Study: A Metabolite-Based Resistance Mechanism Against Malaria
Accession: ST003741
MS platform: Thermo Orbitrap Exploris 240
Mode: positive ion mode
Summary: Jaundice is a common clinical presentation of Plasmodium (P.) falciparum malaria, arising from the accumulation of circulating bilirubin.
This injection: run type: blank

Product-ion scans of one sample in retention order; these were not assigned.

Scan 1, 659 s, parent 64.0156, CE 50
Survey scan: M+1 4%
43.5649;0.903
45.3051;0.804
49.4440;1.000
51.4903;0.740

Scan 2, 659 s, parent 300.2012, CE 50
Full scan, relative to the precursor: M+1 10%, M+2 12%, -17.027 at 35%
75.6035;0.697
94.6242;0.806
112.2394;0.654
129.1008;0.724
139.7865;1.000
158.7421;0.727

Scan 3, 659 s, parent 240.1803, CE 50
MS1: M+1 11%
81.0989;0.782
83.6951;0.818
85.2332;0.766
113.7941;0.854
189.1587;1.000
237.0741;0.851

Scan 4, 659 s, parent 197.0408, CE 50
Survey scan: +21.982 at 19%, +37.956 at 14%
73.7567;0.753
75.3238;0.694
76.7586;0.783
94.3968;0.791
95.0854;0.671
137.1080;1.000
156.5791;0.773
157.1341;0.798
184.2669;0.765

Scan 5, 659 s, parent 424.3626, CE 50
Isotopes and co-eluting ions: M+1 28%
72.1895;0.954
72.4343;0.853
87.9345;0.837
112.4987;0.905
308.2710;1.000
347.7031;0.920

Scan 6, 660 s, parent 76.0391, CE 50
43.1568;0.456
43.5692;0.519
45.8250;0.504
46.0255;0.389
47.9395;0.388
49.7486;0.420
51.0699;0.420
51.1536;0.429
53.9140;0.450
56.0365;0.500
56.1821;0.453
56.5398;0.468
56.7300;0.452
58.0650;0.530
60.4113;0.504
60.8929;0.428
61.3216;0.436
62.1651;0.424
62.7019;0.454
64.1861;0.502
65.0346;0.385
71.2856;0.408
72.1338;0.479
72.8864;0.398
76.0393;1.000

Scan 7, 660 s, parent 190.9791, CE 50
45.8780;1.000
60.2626;0.780
115.6065;0.980
123.5896;0.729

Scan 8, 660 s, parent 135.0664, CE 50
47.1079;0.145
48.0733;0.168
73.9837;0.163
75.6773;0.149
88.0575;1.000
128.4104;0.161

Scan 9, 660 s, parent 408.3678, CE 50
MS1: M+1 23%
54.1667;0.774
75.6321;1.000
94.9045;0.826
128.4735;0.840
169.7096;0.771
201.1529;0.731
210.5004;0.847
230.9683;0.781

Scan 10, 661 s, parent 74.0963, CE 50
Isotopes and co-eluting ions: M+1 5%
46.0651;0.101
74.0964;1.000

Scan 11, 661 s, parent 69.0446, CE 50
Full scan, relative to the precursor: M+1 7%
48.2134;0.098
52.0892;0.114
69.0447;1.000

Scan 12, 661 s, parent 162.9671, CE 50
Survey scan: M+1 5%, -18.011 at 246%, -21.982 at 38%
49.0220;1.000
61.1670;0.768
140.0007;0.898
